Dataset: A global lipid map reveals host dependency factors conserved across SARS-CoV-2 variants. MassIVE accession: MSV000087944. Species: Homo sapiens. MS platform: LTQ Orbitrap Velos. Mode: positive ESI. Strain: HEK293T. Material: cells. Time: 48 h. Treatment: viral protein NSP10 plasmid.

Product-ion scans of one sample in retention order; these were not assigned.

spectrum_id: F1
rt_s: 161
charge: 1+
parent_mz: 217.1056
mz: [83.0589,97.0001,111.0646,142.0224,155.0590,157.0293,173.0990,176.1870,185.1535,199.0619]
abundance: [0.05,0.04,0.24,0.08,1.00,0.07,0.67,0.13,0.23,0.50]

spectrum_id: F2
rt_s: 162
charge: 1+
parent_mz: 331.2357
mz: [185.0936,187.0664,199.1283,256.1466,270.2249,313.3352]
abundance: [1.00,0.08,0.18,0.10,0.03,0.03]

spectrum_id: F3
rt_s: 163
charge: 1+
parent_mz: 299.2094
mz: [155.1423,198.1483,217.0214,243.2647,256.2381,267.2306,268.3158,280.2636,281.2261,282.1754]
abundance: [0.18,1.00,0.03,0.02,0.12,0.20,0.04,0.03,0.05,0.04]

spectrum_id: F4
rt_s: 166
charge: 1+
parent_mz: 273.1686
mz: [91.1295,128.9935,189.1814,205.2138,212.1866,215.9502,241.2557,254.2850,255.1998,256.1138]
abundance: [0.13,0.33,0.15,0.43,1.00,0.62,0.26,0.26,0.43,0.38]

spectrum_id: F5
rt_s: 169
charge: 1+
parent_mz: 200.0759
mz: [84.1039,138.1606,140.0453,159.0554,182.2067]
abundance: [0.19,0.10,0.05,0.33,1.00]

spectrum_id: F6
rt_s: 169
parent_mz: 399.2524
mz: [111.1303,199.0626,224.9860,255.2055,273.2245,299.1950,306.7545,316.9083,331.0524,381.3764]
abundance: [0.04,0.25,0.03,0.09,0.03,1.00,0.04,0.37,0.07,0.18]

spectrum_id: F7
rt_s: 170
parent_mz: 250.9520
mz: [59.0504,117.1547,121.0774,123.0712,128.9553,135.1599,142.9273,191.2407,195.2386,209.1670]
abundance: [0.19,0.46,0.05,0.06,1.00,0.08,0.05,0.14,0.06,0.13]

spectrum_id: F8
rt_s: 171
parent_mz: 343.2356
mz: [116.0710,128.9541,159.1129,178.9605,197.1291,199.1447,201.1605,273.0699,282.2439,343.2355]
abundance: [0.16,0.02,0.04,0.03,0.04,0.26,1.00,0.02,0.64,0.53]

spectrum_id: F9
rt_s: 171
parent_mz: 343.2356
mz: [116.1236,199.1575,201.1383,240.3002,243.1244,261.0706,282.2517,311.3622,325.2072,326.2768]
abundance: [0.03,0.15,1.00,0.03,0.03,0.07,0.88,0.03,0.03,0.02]

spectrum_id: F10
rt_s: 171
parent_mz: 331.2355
mz: [98.9850,104.9927,116.0715,185.1292,187.1451,199.1448,201.1602,248.9683,256.2033,262.9826]
abundance: [0.07,0.09,0.03,1.00,0.22,0.25,0.06,0.07,0.05,0.09]

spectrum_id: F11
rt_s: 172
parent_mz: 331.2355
mz: [185.1521,187.1632,199.2146,253.0229,255.0829,256.3048,262.9775,269.1385,270.2503,313.3709]
abundance: [1.00,0.09,0.25,0.10,0.03,0.12,0.09,0.06,0.09,0.10]

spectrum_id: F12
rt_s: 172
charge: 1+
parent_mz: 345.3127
mz: [104.9927,128.9534,262.9831,284.2593,345.3123]
abundance: [0.16,0.03,0.09,1.00,0.24]

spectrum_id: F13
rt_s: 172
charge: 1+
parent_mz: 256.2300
mz: [108.0564,132.8713,137.0950,153.0711,156.1394,177.1600,224.9447,238.2182,250.8936,256.2280]
abundance: [0.03,0.03,0.04,0.03,0.03,0.03,0.04,0.11,0.03,1.00]

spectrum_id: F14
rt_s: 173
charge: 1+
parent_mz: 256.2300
mz: [125.1287,143.0647,147.0647,172.1858,224.2834]
abundance: [0.19,0.43,0.35,0.15,1.00]

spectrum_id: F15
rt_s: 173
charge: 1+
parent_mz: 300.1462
mz: [95.0867,119.1039,155.1192,156.1881,159.9667,198.1611,207.1677,212.7523,268.2658,300.1457]
abundance: [0.01,0.01,0.03,0.01,0.01,0.03,0.01,0.01,0.02,1.00]

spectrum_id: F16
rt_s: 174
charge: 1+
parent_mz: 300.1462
mz: [155.0441,198.1823,224.1493,226.2436,227.1786,240.2175,247.1147,268.2903,282.3353,283.1677]
abundance: [0.05,0.71,0.08,0.08,0.06,0.07,0.12,0.22,0.27,1.00]

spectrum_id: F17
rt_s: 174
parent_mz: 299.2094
mz: [185.1029,198.1411,199.1649,215.2080,243.1281,253.1748,254.1370,263.1252,281.1952,282.2151]
abundance: [0.18,1.00,0.29,0.23,0.22,0.19,0.29,0.28,0.75,0.22]

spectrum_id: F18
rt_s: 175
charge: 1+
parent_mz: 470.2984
mz: [103.0441,161.0827,275.0256,293.2530,333.2247,453.2303]
abundance: [0.17,0.59,0.11,0.11,1.00,0.97]

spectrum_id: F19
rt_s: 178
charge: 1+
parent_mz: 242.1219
mz: [80.9770,142.0269,170.1944,182.1543,224.2106,225.2784]
abundance: [0.11,0.04,0.06,0.03,0.40,1.00]

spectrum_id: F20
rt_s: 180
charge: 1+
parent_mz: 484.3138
mz: [103.0655,161.1055,289.1276,307.1830,347.2367,465.9070,467.2280,467.8706]
abundance: [0.10,0.20,0.12,0.13,1.00,0.06,0.72,0.03]

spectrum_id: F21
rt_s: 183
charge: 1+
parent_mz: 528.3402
mz: [103.0652,161.0270,219.0341,293.1813,333.1607,391.2719,493.5187,509.4821,510.7220,511.3351]
abundance: [0.13,0.51,0.35,0.03,1.00,0.44,0.03,0.03,0.18,0.32]

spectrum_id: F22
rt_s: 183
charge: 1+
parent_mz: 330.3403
mz: [128.9726,137.1390,151.0476,208.2070,223.2040,285.1128,323.9539,327.9499,330.3379]
abundance: [0.01,0.01,0.01,0.01,0.01,0.01,0.01,0.01,1.00]

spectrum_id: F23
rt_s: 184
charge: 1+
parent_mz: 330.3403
mz: [194.0650,195.0627,224.2829,252.2197,253.1140,254.2413,271.7327,288.3159,292.3087,313.3607]
abundance: [0.20,0.28,0.37,0.22,0.70,0.55,0.29,0.48,0.46,1.00]

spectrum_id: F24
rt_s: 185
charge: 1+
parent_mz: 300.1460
mz: [155.1034,194.2472,198.1893,226.2239,239.2000,254.2328,271.0063,281.3478,282.2702,283.1421]
abundance: [0.02,0.08,0.05,0.08,0.07,0.14,0.02,0.24,0.36,1.00]

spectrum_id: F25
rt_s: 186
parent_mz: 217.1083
mz: [85.0361,87.0997,129.1229,142.1839,155.0974,168.0996,171.1040,173.0771,185.0759,199.1567]
abundance: [0.11,0.33,0.12,0.58,0.60,0.09,0.11,1.00,0.11,0.87]

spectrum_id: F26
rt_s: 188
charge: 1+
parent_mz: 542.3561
mz: [103.1161,161.1249,219.0308,307.3401,333.2910,347.2523,386.4400,405.2634,461.3034,525.2711]
abundance: [0.08,0.27,0.25,0.05,0.05,1.00,0.07,0.30,0.05,0.65]

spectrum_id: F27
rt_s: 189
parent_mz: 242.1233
mz: [113.0752,142.0502,147.1437,154.0834,167.9516,169.2070,224.2316,225.0866,226.1747]
abundance: [0.06,0.11,0.03,0.05,0.08,0.02,1.00,0.29,0.03]

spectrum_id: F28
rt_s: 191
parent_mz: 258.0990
mz: [100.0764,156.1388,205.9593,219.1703,258.0973]
abundance: [0.03,0.34,0.02,0.02,1.00]

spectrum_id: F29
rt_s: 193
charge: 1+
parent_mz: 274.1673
mz: [116.1108,156.1292,170.1028,186.2348,193.1203,206.1935,239.1159,239.8685,242.1902,256.2431]
abundance: [0.45,0.16,0.41,0.15,0.20,0.18,0.34,0.14,0.14,1.00]

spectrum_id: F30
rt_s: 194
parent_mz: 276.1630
mz: [108.0496,148.9999,171.2045,192.1387,204.9706,208.0529,218.2132,220.1350,248.1886,259.1658]
abundance: [0.03,0.02,0.12,0.06,0.07,0.09,1.00,0.10,0.04,0.12]

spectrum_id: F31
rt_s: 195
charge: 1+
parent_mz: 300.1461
mz: [198.2174,252.2072,254.2036,264.1746,265.2968,267.1778,268.3188,271.2569,282.1452,283.1816]
abundance: [0.19,0.10,0.56,0.13,0.09,0.09,0.62,0.13,1.00,0.92]

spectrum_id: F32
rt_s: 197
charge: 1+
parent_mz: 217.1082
mz: [85.0212,133.1788,143.0873,155.1618,157.1033,158.0742,173.1190,199.1281]
abundance: [0.10,0.08,0.04,0.67,0.05,0.36,1.00,0.49]

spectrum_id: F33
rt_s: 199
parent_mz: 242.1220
mz: [81.0596,158.1836,183.1982,195.0128,200.0116,206.1741]
abundance: [0.98,0.54,0.46,0.24,1.00,0.14]

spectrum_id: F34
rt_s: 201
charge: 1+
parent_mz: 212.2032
mz: [100.0912,128.1031,136.1070,141.1361,170.8871,178.1941,180.2221,193.1412,194.1360,195.2286]
abundance: [0.59,0.11,0.68,0.29,0.20,1.00,0.11,0.15,0.66,0.28]

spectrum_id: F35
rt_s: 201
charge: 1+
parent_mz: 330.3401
mz: [92.1252,133.9468,157.9660,186.0595,209.2676,330.3381]
abundance: [0.01,0.01,0.01,0.02,0.01,1.00]

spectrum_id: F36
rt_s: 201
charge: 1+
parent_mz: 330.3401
mz: [144.9616,197.0732,231.1389,238.2881,249.1404,251.3175,253.0564,254.0868,312.2399,313.1880]
abundance: [0.21,0.14,0.16,0.19,0.28,0.19,0.51,0.30,1.00,0.98]

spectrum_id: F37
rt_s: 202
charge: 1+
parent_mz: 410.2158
mz: [184.2050,226.1090,308.9716,320.1422,328.0649,334.2610,375.4384,391.2783,392.2953,393.3422]
abundance: [0.28,0.35,0.32,0.23,0.26,0.45,0.35,0.35,1.00,0.99]

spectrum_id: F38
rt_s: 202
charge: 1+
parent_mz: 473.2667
mz: [287.2119,323.8436,330.2735,355.9380,391.3358,413.2646,415.0001,427.1931,455.4241,456.4430]
abundance: [0.08,0.10,0.07,0.10,0.20,0.12,0.09,0.07,0.29,1.00]

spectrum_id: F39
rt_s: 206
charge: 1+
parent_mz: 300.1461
mz: [239.1727,242.0789,253.2288,254.3029,256.2878,264.2754,265.1640,273.1777,281.0595,283.2822]
abundance: [0.15,0.21,0.20,0.22,0.29,0.27,0.14,0.16,0.19,1.00]

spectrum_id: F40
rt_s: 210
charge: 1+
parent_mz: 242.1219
mz: [122.9050,142.1849,160.0914,183.1920,186.0064,189.0963,207.2042,225.2563]
abundance: [0.34,0.03,0.04,0.12,0.09,0.05,0.09,1.00]

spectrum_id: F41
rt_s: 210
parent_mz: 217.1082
mz: [73.0625,147.0746,158.1403,199.2402]
abundance: [0.04,0.04,0.06,1.00]

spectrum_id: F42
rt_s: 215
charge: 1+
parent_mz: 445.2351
mz: [238.2128,240.9290,326.0957,341.0641,362.9589,385.4269,387.1941,413.2776,427.7266,429.0934]
abundance: [0.05,0.07,0.04,0.07,0.18,0.04,0.08,0.04,0.14,1.00]

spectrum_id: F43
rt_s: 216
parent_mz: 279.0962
mz: [89.1014,129.1448,133.0930,149.0207,177.1471,195.0992,205.1947,233.2400,243.2124,261.2497]
abundance: [0.87,0.14,0.80,0.20,0.22,1.00,0.89,0.20,0.20,0.61]

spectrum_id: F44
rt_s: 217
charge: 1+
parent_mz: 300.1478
mz: [131.1203,168.0425,219.1982,220.1093,222.1792,227.1994,240.2361,268.2772,282.1915,283.2609]
abundance: [0.12,0.18,0.11,0.14,0.10,0.13,0.12,0.28,1.00,0.76]

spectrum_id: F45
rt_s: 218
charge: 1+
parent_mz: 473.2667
mz: [301.3111,333.3432,391.2872,405.4104,413.3443,415.3309,429.0543,441.3567,455.4728,456.4571]
abundance: [0.09,0.16,0.18,0.11,0.26,0.23,0.10,0.15,0.33,1.00]

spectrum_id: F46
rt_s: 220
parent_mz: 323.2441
mz: [129.1034,133.0155,173.1050,177.1040,217.1272,221.1154,235.1390,239.1374,279.2434,305.2368]
abundance: [0.20,0.74,0.60,0.25,0.30,0.08,0.04,1.00,0.12,0.07]

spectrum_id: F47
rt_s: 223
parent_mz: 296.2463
mz: [112.1258,196.1166,221.2404,223.2573,236.1952,268.2910,277.3344,278.3360,279.2268,279.8750]
abundance: [0.03,0.04,0.06,0.05,0.08,0.08,0.06,0.22,1.00,0.07]

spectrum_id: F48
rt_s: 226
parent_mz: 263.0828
mz: [104.9928,141.0295,180.9790,196.8785,204.9420,227.1786,263.0826]
abundance: [0.20,0.01,0.01,0.01,0.01,0.01,1.00]

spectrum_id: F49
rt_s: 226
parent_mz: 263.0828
mz: [105.1149,123.0751,135.1080,149.1373,193.1726,203.2437,221.1351,221.9521,226.0616,245.2448]
abundance: [0.73,0.13,0.10,0.17,0.16,0.12,0.50,0.06,0.08,1.00]

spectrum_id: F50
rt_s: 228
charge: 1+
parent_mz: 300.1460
mz: [74.1082,109.1280,208.2430,214.2398,241.2583,258.0868,268.2983,281.3339,282.3181,283.2801]
abundance: [0.10,0.08,0.13,0.14,0.18,0.12,0.71,0.61,0.60,1.00]

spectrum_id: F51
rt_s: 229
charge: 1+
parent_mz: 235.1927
mz: [128.9540,172.2067,211.1882,217.1962]
abundance: [1.00,0.19,0.20,0.21]

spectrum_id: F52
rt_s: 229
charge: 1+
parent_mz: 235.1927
mz: [107.1216,133.0621,137.1081,147.1935,151.1662,173.2116,193.2072,207.1685,217.1105]
abundance: [0.04,0.29,0.03,0.03,1.00,0.40,0.03,0.03,0.10]

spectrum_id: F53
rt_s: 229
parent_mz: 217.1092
mz: [129.0469,155.1431,173.1084,183.1854,199.2081]
abundance: [0.13,0.48,0.57,0.06,1.00]

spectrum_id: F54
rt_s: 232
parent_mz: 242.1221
mz: [120.9943,125.1159,155.0636,156.1386,206.2419,207.0976,210.1358,223.2834,224.2357,225.2467]
abundance: [0.11,0.17,0.14,0.17,0.04,0.33,0.27,0.16,0.98,1.00]

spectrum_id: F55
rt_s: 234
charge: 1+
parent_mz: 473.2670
mz: [274.2656,356.2813,357.1274,371.6661,391.1765,393.8895,397.3724,415.3388,428.8132,456.4290]
abundance: [0.29,0.29,0.37,0.44,0.50,0.30,0.34,0.86,0.52,1.00]

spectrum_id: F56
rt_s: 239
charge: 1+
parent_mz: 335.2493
mz: [238.2175,274.1944,299.2703,335.2473]
abundance: [0.87,1.00,0.03,0.25]

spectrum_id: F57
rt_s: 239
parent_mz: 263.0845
mz: [104.9926,146.8721,215.1647,263.0823]
abundance: [0.39,0.01,0.02,1.00]

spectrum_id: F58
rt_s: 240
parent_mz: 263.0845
mz: [95.0996,105.0890,105.9098,125.1561,137.1827,145.1541,175.1902,181.1715,203.2529,245.2269]
abundance: [0.13,0.34,0.06,0.14,0.12,0.14,0.04,0.33,0.19,1.00]

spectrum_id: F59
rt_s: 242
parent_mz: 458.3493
mz: [329.1073,441.3778,449.3521,450.0098]
abundance: [0.19,1.00,0.02,0.03]

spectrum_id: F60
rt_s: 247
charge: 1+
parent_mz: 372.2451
mz: [129.0251,144.1783,169.0219,229.2754,260.0353,290.0018,297.3131,310.3203,354.3241,355.2282]
abundance: [0.51,0.09,0.11,0.09,0.42,0.23,0.15,0.11,1.00,0.23]

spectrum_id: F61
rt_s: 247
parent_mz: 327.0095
mz: [123.1152,175.1095,211.0767,217.2762,250.9868,253.2485,286.0302,296.7052,308.3682,309.3428]
abundance: [0.08,0.13,0.09,0.10,1.00,0.17,0.08,0.06,0.08,0.10]

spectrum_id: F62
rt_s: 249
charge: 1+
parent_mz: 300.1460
mz: [99.0903,106.0107,120.9118,129.0265,264.7658,268.2641,271.0033,282.2816,300.1459]
abundance: [0.01,0.01,0.01,0.01,0.01,0.01,0.01,0.01,1.00]

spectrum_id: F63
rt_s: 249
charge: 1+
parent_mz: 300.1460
mz: [116.1351,237.2684,238.1716,239.1951,242.2043,254.2764,268.3337,271.1565,282.3085,283.2128]
abundance: [0.21,0.12,1.00,0.37,0.12,0.30,0.87,0.21,0.96,0.40]

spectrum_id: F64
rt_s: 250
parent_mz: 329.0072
mz: [98.9846,104.9931,116.0533,118.0496,157.9056,174.9937,177.8740,268.2652,299.9658,329.0065]
abundance: [0.17,0.06,1.00,0.07,0.03,0.06,0.03,0.10,0.06,0.69]

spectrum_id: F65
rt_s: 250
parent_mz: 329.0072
mz: [117.0873,175.0558,217.0445,247.1091,251.0334,251.8960,253.0085,256.1259,268.2460,311.2662]
abundance: [0.42,0.10,0.21,0.33,0.26,0.14,0.69,0.10,1.00,0.56]

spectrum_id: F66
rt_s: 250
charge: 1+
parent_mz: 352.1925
mz: [163.9673,219.1169,222.2580,249.1459,260.0659,267.0978,269.9160,282.1952,309.3106,335.2274]
abundance: [0.93,0.87,0.83,0.69,0.66,0.68,0.99,0.71,1.00,0.97]

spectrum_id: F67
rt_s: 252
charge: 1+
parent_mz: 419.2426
mz: [127.1704,265.2339,275.1489,293.2890,302.9188,337.1951,339.1468,345.3298,375.1472,401.4095]
abundance: [0.89,0.42,0.73,0.51,0.35,0.34,0.41,0.83,1.00,0.65]

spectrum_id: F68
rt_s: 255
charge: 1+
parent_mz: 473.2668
mz: [255.0814,287.2283,373.1801,391.1447,413.2703,415.1083,428.9359,439.4821,442.7473,456.4414]
abundance: [0.39,0.31,0.32,0.70,0.33,1.00,0.42,0.58,0.40,0.52]

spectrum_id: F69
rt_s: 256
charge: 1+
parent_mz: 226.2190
mz: [86.1138,126.1676,136.1142,150.1358,155.0305,167.1961,193.2171,193.9974,208.2428,209.2292]
abundance: [0.28,0.13,0.28,0.11,0.49,0.93,0.38,0.12,0.99,1.00]

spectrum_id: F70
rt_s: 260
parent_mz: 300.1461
mz: [99.0735,132.1057,138.1436,177.0183,216.8620,295.1307,300.1457]
abundance: [0.01,0.01,0.01,0.01,0.01,0.01,1.00]

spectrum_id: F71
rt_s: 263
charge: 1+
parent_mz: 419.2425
mz: [119.1300,127.0913,275.1960,336.9550,348.3943,356.6703,359.1468,361.0333,401.6601,402.3726]
abundance: [0.28,0.46,0.37,0.33,0.34,0.34,0.37,0.37,0.87,1.00]

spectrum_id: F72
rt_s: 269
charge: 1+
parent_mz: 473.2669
mz: [241.0159,265.2065,300.2202,355.0736,357.2774,391.1685,413.2609,415.2256,455.3483,456.4838]
abundance: [0.28,0.31,0.63,0.43,0.27,0.95,0.57,0.66,0.27,1.00]

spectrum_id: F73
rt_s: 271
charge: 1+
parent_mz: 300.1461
mz: [109.0145,193.1253,202.1450,209.2302,225.2566,234.1033,240.1067,271.2845,281.3314,283.2272]
abundance: [0.08,0.39,0.08,0.21,0.23,0.10,0.42,0.09,0.24,1.00]

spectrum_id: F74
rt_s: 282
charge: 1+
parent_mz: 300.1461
mz: [93.8698,193.1365,228.1777,244.7324,284.2596,300.1456]
abundance: [0.01,0.01,0.01,0.01,0.01,1.00]

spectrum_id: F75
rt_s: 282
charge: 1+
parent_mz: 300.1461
mz: [109.1254,111.0478,116.1291,216.2195,238.2940,240.2018,242.1820,267.1385,271.2750,282.2799]
abundance: [0.16,0.08,0.17,0.06,1.00,0.08,0.11,0.08,0.06,0.82]

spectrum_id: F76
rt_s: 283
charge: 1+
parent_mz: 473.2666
mz: [198.2225,276.8258,391.2718,412.2616,413.1449,415.0912,429.3530,438.2401,455.1544,456.3738]
abundance: [0.29,0.47,0.29,0.59,0.62,1.00,0.41,0.47,0.62,0.60]

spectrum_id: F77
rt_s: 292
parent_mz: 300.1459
mz: [174.8356,239.2205,239.9787,240.2271,254.8497,300.1456]
abundance: [0.01,0.01,0.01,0.01,0.01,1.00]

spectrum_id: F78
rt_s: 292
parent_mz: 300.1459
mz: [83.0941,99.1263,149.1448,209.1219,238.1739,239.2970,242.2132,281.2005,282.3124,283.2290]
abundance: [0.08,0.04,0.05,0.05,1.00,0.15,0.10,0.07,0.23,0.35]

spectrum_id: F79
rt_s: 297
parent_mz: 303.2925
mz: [220.9720,240.2333,241.2371,242.2401,303.2921]
abundance: [0.05,0.16,0.27,1.00,0.46]

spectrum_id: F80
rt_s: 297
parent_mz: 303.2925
mz: [240.2495,241.2726,242.2263]
abundance: [0.25,0.91,1.00]

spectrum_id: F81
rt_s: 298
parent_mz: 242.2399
mz: [241.2365,241.2747,241.2798,242.0879,242.1214,242.1753,242.2393,242.2855]
abundance: [1.00,0.01,0.01,0.01,0.10,0.01,0.35,0.01]

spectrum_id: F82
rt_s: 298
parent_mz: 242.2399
mz: [88.0129,127.1121,129.0866,165.1704,182.1796,184.1379,196.1009,214.2714,224.2138,225.2536]
abundance: [0.05,0.08,0.19,0.26,0.15,0.34,0.17,0.06,1.00,0.27]

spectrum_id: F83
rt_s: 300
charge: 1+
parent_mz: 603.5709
mz: [265.2159,301.3417,302.2906,323.2987,449.8997,521.1317,525.4351,543.3105,545.1670,591.5026]
abundance: [1.00,0.69,0.73,0.64,0.66,0.82,0.73,0.56,0.44,0.81]

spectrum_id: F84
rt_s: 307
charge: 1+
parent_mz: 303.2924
mz: [240.2715,241.2647,242.2541]
abundance: [0.23,0.93,1.00]

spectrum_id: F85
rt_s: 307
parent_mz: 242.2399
mz: [241.2365,242.0883,242.1216,242.1762,242.2393,242.2867]
abundance: [1.00,0.02,0.18,0.01,0.38,0.01]

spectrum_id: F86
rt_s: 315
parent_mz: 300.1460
mz: [94.8741,105.0333,123.0415,140.1614,154.8774,203.9886,248.7776,268.2644,269.3360,300.1458]
abundance: [0.01,0.01,0.01,0.01,0.01,0.01,0.01,0.01,0.01,1.00]

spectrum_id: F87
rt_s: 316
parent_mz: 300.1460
mz: [102.1132,157.0732,198.9221,238.2618,240.3042,268.2802,272.2913,281.2334,282.2253,283.2263]
abundance: [0.08,0.13,0.08,0.09,0.16,0.20,0.15,0.36,1.00,0.98]

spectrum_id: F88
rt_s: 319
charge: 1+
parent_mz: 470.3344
mz: [103.0612,133.1321,201.1263,235.1998,279.2837,341.1726,385.2206,388.1531,440.4819,453.3463]
abundance: [0.07,0.04,0.06,0.07,0.08,0.28,0.05,0.03,0.04,1.00]

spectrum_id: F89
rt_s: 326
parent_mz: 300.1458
mz: [150.1447,157.1075,234.8457,300.1457]
abundance: [0.01,0.01,0.01,1.00]

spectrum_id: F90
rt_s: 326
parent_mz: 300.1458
mz: [81.0554,123.1456,182.1871,207.2217,240.2995,246.2647,256.2411,273.2973,282.2978,283.2453]
abundance: [0.07,0.09,0.06,0.08,0.80,0.08,0.12,0.13,0.81,1.00]

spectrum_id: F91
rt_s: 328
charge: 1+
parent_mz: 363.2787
mz: [266.2278,266.2490,302.2259,327.3010,363.2786]
abundance: [0.02,1.00,0.46,0.06,0.14]

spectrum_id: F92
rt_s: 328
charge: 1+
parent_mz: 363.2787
mz: [195.1528,247.1157,266.2723,302.2117,327.3076]
abundance: [0.04,0.03,0.27,1.00,0.38]

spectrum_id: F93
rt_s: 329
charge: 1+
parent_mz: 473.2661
mz: [240.9679,300.0930,315.2577,367.2286,372.0439,388.0267,408.6680,415.2906,428.9510,456.2538]
abundance: [0.19,0.16,0.22,0.25,0.18,0.22,0.63,0.80,0.28,1.00]

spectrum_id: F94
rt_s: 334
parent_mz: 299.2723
mz: [100.1181,117.1589,184.1920,238.2460,239.2072,255.1547,268.3052,269.1812,271.2361,281.2070]
abundance: [0.08,0.12,0.06,1.00,0.04,0.07,0.15,0.05,0.07,0.23]

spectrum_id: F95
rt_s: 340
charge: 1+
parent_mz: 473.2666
mz: [225.0392,240.8891,281.2495,339.1935,388.0224,413.3729,415.2625,442.5250,455.3319,456.3716]
abundance: [0.14,1.00,0.11,0.11,0.12,0.42,0.24,0.44,0.40,0.57]

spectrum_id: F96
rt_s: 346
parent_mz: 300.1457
mz: [100.1323,195.0910,212.2618,241.2581,251.2065,268.3005,269.2386,271.3332,283.3239,284.0212]
abundance: [0.11,0.02,0.03,0.03,0.04,0.07,0.03,1.00,0.17,0.04]

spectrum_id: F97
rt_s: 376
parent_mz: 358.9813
mz: [145.1705,211.8900,219.2374,268.2280,273.0458,283.1534,298.2772,323.3855,329.6835,340.4127]
abundance: [0.27,0.49,0.30,0.71,0.29,0.42,0.42,0.44,0.31,1.00]

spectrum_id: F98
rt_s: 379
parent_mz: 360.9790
mz: [116.0533,117.0572,118.0491,229.9737,230.9761,231.9716,241.9665,285.0345,360.9789]
abundance: [0.53,0.04,0.04,0.06,0.01,0.29,0.03,0.03,1.00]

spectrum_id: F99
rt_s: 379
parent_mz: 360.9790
mz: [116.0430,117.0867,255.3221,269.2007,273.2038,279.0870,290.0556,325.4049,328.1944,343.3559]
abundance: [1.00,0.53,0.18,0.17,0.28,0.17,0.21,0.23,0.16,0.32]

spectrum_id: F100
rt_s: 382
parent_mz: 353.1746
mz: [142.9637,181.1454,183.1170,187.1417,227.0636,281.2667,293.2522,311.0784,335.3211,336.3206]
abundance: [1.00,0.04,0.03,0.03,0.03,0.16,0.04,0.04,0.27,0.18]

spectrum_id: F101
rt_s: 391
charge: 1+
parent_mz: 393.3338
mz: [149.0190,150.0624,155.0067,172.0629,179.2144,333.2435,349.1741,357.2083,361.2043,375.3792]
abundance: [0.52,0.30,1.00,0.47,0.32,0.76,0.33,0.29,0.36,0.89]

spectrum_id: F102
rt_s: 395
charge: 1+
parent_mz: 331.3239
mz: [268.2651,269.2682,270.2713]
abundance: [0.13,0.25,1.00]

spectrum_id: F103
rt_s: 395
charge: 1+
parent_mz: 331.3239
mz: [268.3291,269.3174,270.2963]
abundance: [0.14,1.00,0.21]

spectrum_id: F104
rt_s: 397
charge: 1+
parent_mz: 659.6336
mz: [329.7170,330.3879,516.3644,557.3403,598.9725,601.2496,627.9495,631.8448,641.7820,642.5922]
abundance: [0.38,0.23,0.43,0.34,0.42,0.30,0.23,0.28,1.00,0.74]

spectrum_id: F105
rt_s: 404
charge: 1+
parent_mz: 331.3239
mz: [268.2653,269.2680,270.2710]
abundance: [0.10,0.29,1.00]

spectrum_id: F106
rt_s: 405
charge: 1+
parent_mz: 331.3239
mz: [268.3106,269.2980,270.2863]
abundance: [0.19,1.00,0.80]

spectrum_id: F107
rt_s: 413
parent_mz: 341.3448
mz: [84.0960,85.0659,109.1121,114.0626,115.0881,227.2349,267.2672,268.2709,271.2589,322.3036]
abundance: [1.00,0.40,0.03,0.26,0.11,0.03,0.16,0.07,0.04,0.21]

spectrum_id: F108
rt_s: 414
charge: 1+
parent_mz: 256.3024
mz: [71.0332,74.0300,85.1158,137.1147,143.1622,198.1239,200.2168,211.0559,228.2442,238.2902]
abundance: [0.08,0.66,0.17,0.20,0.72,0.18,0.12,0.12,0.25,1.00]

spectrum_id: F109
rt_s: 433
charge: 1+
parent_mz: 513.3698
mz: [271.2672,327.3078,374.1144,375.2872,431.2604,453.4703,455.1721,495.4181,496.5085,504.4248]
abundance: [0.16,0.03,0.10,1.00,0.09,0.05,0.85,0.29,0.24,0.03]

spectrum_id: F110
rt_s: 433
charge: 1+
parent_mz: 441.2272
mz: [133.0116,165.0938,291.1886,299.2750,300.2180,315.2227,335.3501,423.1771,424.3217]
abundance: [0.03,0.03,0.06,0.02,0.06,1.00,0.03,0.19,0.06]

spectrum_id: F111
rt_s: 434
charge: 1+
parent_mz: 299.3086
mz: [268.2646,282.2803,299.3069]
abundance: [1.00,0.16,0.76]

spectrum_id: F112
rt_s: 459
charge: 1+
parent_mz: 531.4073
mz: [104.1072,184.0533,184.0739,185.0775,186.0783,513.3947]
abundance: [0.05,0.03,1.00,0.37,0.28,0.02]

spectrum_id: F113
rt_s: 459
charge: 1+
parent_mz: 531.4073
mz: [125.0634,184.0722,185.0826,186.0805,511.6111,512.4819,513.4907]
abundance: [0.02,1.00,0.35,0.12,0.03,0.70,0.46]

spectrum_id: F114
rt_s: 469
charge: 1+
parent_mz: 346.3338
mz: [121.1508,135.0793,149.1483,156.1400,157.0995,172.1253,254.2732,271.2833,272.2982,328.3927]
abundance: [0.21,0.29,0.22,0.37,0.32,0.32,0.66,0.20,1.00,0.20]

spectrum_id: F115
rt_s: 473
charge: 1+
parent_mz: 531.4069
mz: [104.1074,105.1106,184.0741,185.0777,186.0784,512.3939,531.4039]
abundance: [0.43,0.10,1.00,0.26,0.05,0.11,0.06]

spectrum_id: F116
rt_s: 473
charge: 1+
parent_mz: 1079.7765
mz: [104.1073,146.9824,492.3094,551.3832]
abundance: [0.65,0.03,1.00,0.47]

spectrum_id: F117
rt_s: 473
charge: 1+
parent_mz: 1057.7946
mz: [104.1074,184.0741,258.1111,511.3908,529.4015]
abundance: [0.50,0.70,0.02,0.14,1.00]

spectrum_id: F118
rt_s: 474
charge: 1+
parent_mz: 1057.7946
mz: [511.4803,528.6844,529.6997,543.4730,632.4814]
abundance: [0.20,0.07,1.00,0.08,0.30]
